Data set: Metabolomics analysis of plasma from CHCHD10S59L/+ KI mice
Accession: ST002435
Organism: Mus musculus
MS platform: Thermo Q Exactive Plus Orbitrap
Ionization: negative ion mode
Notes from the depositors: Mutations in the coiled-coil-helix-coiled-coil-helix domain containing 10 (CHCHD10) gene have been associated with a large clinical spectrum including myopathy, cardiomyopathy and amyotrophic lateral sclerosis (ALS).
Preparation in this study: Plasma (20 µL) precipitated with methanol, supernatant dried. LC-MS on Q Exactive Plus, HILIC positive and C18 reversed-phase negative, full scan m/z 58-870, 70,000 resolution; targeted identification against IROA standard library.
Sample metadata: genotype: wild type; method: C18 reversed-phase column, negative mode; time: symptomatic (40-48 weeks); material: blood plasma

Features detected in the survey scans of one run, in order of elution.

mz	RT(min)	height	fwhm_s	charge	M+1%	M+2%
367.213	10.71	2.0e5	3	-	-	-
373.050	10.71	2.0e5	3	-	-	-
367.033	10.71	1.4e5	3	-	-	-
211.058	10.72	5.5e5	8	-	-	-
366.913	10.72	2.0e5	7	-	-	-
342.229	10.72	1.3e5	5	-	-	-
141.091	10.72	2.0e5	4	-	-	-
441.038	10.72	1.3e5	3	-	-	-
464.922	10.72	1.2e5	3	-	-	-
254.967	10.73	4.2e5	4	-	-	-
227.129	10.73	1.9e5	4	-	-	-
381.192	10.73	1.5e5	9	-	-	-
207.967	10.73	1.4e5	8	-	-	-
158.090	10.73	1.4e5	3	-	-	-
279.047	10.73	1.4e5	4	-	-	-
241.145	10.73	7.0e5	6	-	-	-
297.957	10.73	1.5e5	6	-	-	-
359.172	10.73	1.5e5	6	-	-	-
129.975	10.73	1.3e5	6	-	-	-
684.917	10.74	4.5e5	3	-	-	-
380.892	10.74	2.1e5	5	-	-	-
582.882	10.74	2.0e5	8	-	-	-
508.877	10.74	1.4e5	3	-	-	-
329.198	10.74	1.3e5	2	-	-	-
147.029	10.74	1.2e5	6	-	-	-
241.106	10.74	3.2e5	4	-	-	-
285.171	10.74	3.7e5	4	-	-	-
118.926	10.74	3.2e5	1	-	-	-
209.118	10.74	3.2e5	3	-	-	-
86.985	10.74	2.0e5	6	-	-	-
114.989	10.74	1.8e5	5	-	-	-
278.107	10.74	1.7e5	4	-	-	-
159.029	10.74	1.3e5	10	-	-	-
317.055	10.75	1.4e5	4	-	-	-
360.052	10.75	1.8e5	2	-	-	-
118.926	10.76	2.9e5	2	-	-	-
497.212	10.76	2.1e5	2	-	-	-
503.045	10.76	1.8e5	4	-	-	-
346.072	10.76	1.5e5	2	-	-	-
193.951	10.76	1.3e5	3	-	-	-
367.069	10.76	5.3e5	4	-	-	-
310.203	10.76	5.1e5	5	1	25	-
305.137	10.76	3.6e5	4	-	-	-
337.037	10.76	3.5e5	3	-	-	-
475.230	10.76	3.1e5	2	-	-	-
292.087	10.76	2.9e5	8	-	-	-
168.931	10.76	2.6e5	4	-	-	-
453.248	10.76	2.5e5	2	-	-	-
370.224	10.76	2.1e5	12	-	-	-
229.144	10.76	1.3e5	3	-	-	-
348.955	10.77	7.6e5	9	1	13	-
435.057	10.77	3.3e5	4	-	-	-
540.221	10.77	1.8e5	3	-	-	-
253.145	10.77	1.7e5	4	-	-	-
207.066	10.77	1.3e5	4	-	-	-
441.074	10.77	4.9e5	4	-	-	-
271.156	10.77	4.3e5	4	-	-	-
295.070	10.77	2.6e5	3	-	-	-
153.128	10.77	2.0e5	3	-	-	-
259.119	10.77	1.3e5	5	-	-	-
509.061	10.78	1.8e5	4	-	-	-
253.085	10.78	1.5e5	3	-	-	-
301.156	10.78	1.4e5	3	-	-	-
143.034	10.78	1.7e5	30	-	-	-
325.166	10.78	1.3e5	5	-	-	-
267.144	10.79	2.2e5	41	-	-	-
362.173	10.79	1.5e5	2	-	-	-
259.192	10.79	1.5e5	3	-	-	-
117.918	10.79	5.9e5	8	-	-	-
221.082	10.79	2.7e5	3	-	-	-
266.152	10.80	5.3e5	56	-	-	-
245.140	10.80	3.1e5	7	-	-	-
322.048	10.82	2.1e5	8	-	-	-
287.151	10.82	8.1e5	4	1	17	-
309.133	10.82	2.3e5	4	-	-	-
371.256	10.82	1.6e5	4	-	-	-
144.961	10.82	1.5e5	6	-	-	-
118.926	10.83	3.2e5	5	-	-	-
359.208	10.83	1.3e5	5	-	-	-
256.939	10.83	2.4e5	5	-	-	-
389.032	10.83	1.6e5	7	-	-	-
313.166	10.84	4.5e5	4	1	20	10
190.948	10.84	2.6e5	6	-	-	-
166.924	10.84	1.9e5	174	-	-	-
256.192	10.84	6.2e5	3	1	17	-
188.951	10.84	3.7e5	6	-	-	-
385.224	10.84	2.0e5	7	-	-	-
258.936	10.84	1.7e5	5	-	-	-
146.960	10.84	5.6e5	11	-	-	-
417.214	10.84	2.7e5	3	1	25	-
361.203	10.84	1.6e5	4	-	-	-
494.217	10.84	1.6e5	4	-	-	-
339.182	10.85	1.4e5	5	-	-	-
231.160	10.86	1.6e5	3	-	-	-
314.198	10.86	1.3e5	4	-	-	-
333.136	10.87	3.7e5	51	-	-	-
267.122	10.87	2.8e5	4	1	19	-
299.149	10.87	1.5e5	4	-	-	-
305.082	10.87	1.3e5	3	-	-	-
259.155	10.89	2.3e5	8	-	-	-
331.177	10.89	1.5e5	5	1	24	-
114.989	10.89	1.5e5	14	-	-	-
118.926	10.90	3.5e5	3	-	-	-
180.102	10.90	2.1e5	3	-	-	-
100.925	10.90	2.1e5	5	-	-	-
201.149	10.91	8.6e5	3	1	11	-
272.187	10.91	1.5e5	3	-	-	-
303.182	10.91	1.8e5	3	-	-	-
255.124	10.92	7.5e5	3	1	16	-
269.138	10.92	2.1e5	3	-	-	-
469.202	10.92	1.4e5	5	1	47	-
383.256	10.92	7.6e5	5	1	22	-
249.111	10.92	5.2e5	4	1	14	-
193.087	10.92	4.1e5	4	-	-	-
183.138	10.92	2.8e5	4	1	17	-
317.099	10.93	1.4e5	3	-	-	-
118.926	10.93	3.6e5	3	-	-	-
313.120	10.93	3.0e5	4	1	19	-
243.124	10.93	2.5e5	4	-	-	-
75.007	10.93	5.1e5	56	-	-	-
391.213	10.93	1.9e5	3	-	-	-
275.187	10.93	1.3e5	4	-	-	-
319.153	10.94	3.5e5	4	1	26	-
241.108	10.94	1.9e5	6	-	-	-
199.145	10.94	5.0e5	3	1	13	-
213.113	10.94	4.0e5	4	-	-	-
195.102	10.94	2.7e5	3	-	-	-
121.064	10.94	2.3e5	3	-	-	-
156.139	10.94	2.0e5	3	-	-	-
440.122	10.95	4.0e5	4	1	24	-
228.160	10.95	3.7e5	4	1	17	-
507.342	10.95	3.2e5	3	1	37	-
250.076	10.95	1.6e5	11	-	-	-
311.123	10.95	1.4e5	3	-	-	-
264.158	10.95	8.5e5	3	1	16	-
446.139	10.95	7.5e5	4	1	18	-
372.135	10.95	6.4e5	3	1	24	-
177.091	10.95	4.8e5	3	1	15	-
300.135	10.95	4.5e5	3	-	-	-
326.129	10.95	3.1e5	3	-	-	-
514.127	10.95	2.9e5	4	1	23	-
342.102	10.96	6.5e5	3	1	21	15
225.150	10.96	2.3e5	4	-	-	-
278.153	10.96	2.3e5	3	-	-	-
371.104	10.96	1.9e5	3	1	39	-
575.330	10.96	1.8e5	2	1	39	-
394.116	10.96	1.7e5	2	-	-	-
332.146	10.96	1.4e5	3	-	-	-
303.172	10.96	3.4e5	8	1	26	-
508.110	10.96	2.3e5	4	1	27	-
582.114	10.96	1.8e5	3	-	-	-
302.132	10.96	1.7e5	3	-	-	-
368.123	10.96	1.2e5	4	-	-	-
330.981	10.97	1.3e5	8	-	-	-
145.050	10.97	5.9e5	59	-	-	-
118.926	10.97	3.3e5	3	-	-	-
202.022	10.97	1.3e5	7	-	-	-
269.011	10.98	8.2e5	8	1	12	-
121.065	10.98	3.7e5	5	-	-	-
369.229	10.98	3.3e5	23	1	21	-
309.133	10.98	2.6e5	3	-	-	-
336.998	10.98	2.3e5	5	-	-	-
329.245	10.98	1.6e5	4	-	-	-
314.198	10.98	1.4e5	3	-	-	-
594.306	10.99	2.1e5	5	1	49	-
114.933	10.99	6.4e5	51	-	-	-
253.075	10.99	1.4e5	5	-	-	-
233.116	11.00	1.4e5	4	-	-	-
373.187	11.00	1.3e5	5	-	-	-
531.245	11.01	1.3e5	4	-	-	-
118.926	11.01	3.2e5	2	-	-	-
634.301	11.01	1.4e5	3	1	41	-
325.145	11.01	1.4e5	4	-	-	-
279.122	11.01	1.2e5	4	-	-	-
100.932	11.02	2.5e5	3	-	-	-
321.133	11.02	2.3e5	4	1	20	-
399.203	11.02	1.3e5	3	-	-	-
191.107	11.03	2.2e5	4	-	-	-
273.135	11.03	1.7e5	5	-	-	-
365.197	11.03	1.5e5	5	-	-	-
146.960	11.03	5.6e5	5	-	-	-
209.154	11.03	4.1e5	4	1	18	-
294.185	11.03	1.7e5	3	-	-	-
357.193	11.03	1.2e5	5	-	-	-
323.148	11.04	6.0e5	4	1	21	-
251.127	11.04	2.8e5	4	-	-	-
391.136	11.04	1.8e5	4	-	-	-
273.208	11.04	1.5e5	6	-	-	-
290.198	11.04	2.6e5	3	1	19	-
273.171	11.04	1.6e5	3	-	-	-
304.213	11.05	8.1e5	3	1	20	-
117.918	11.05	7.3e5	19	-	-	-
325.222	11.05	2.5e5	7	-	-	-
358.133	11.05	1.3e5	4	1	22	-
228.950	11.06	1.8e5	5	-	-	-
262.145	11.06	1.7e5	3	-	-	-
395.256	11.06	1.6e5	4	-	-	-
323.187	11.07	2.4e5	4	-	-	-
628.348	11.07	1.9e5	12	-	-	-
261.026	11.07	3.0e5	12	-	-	-
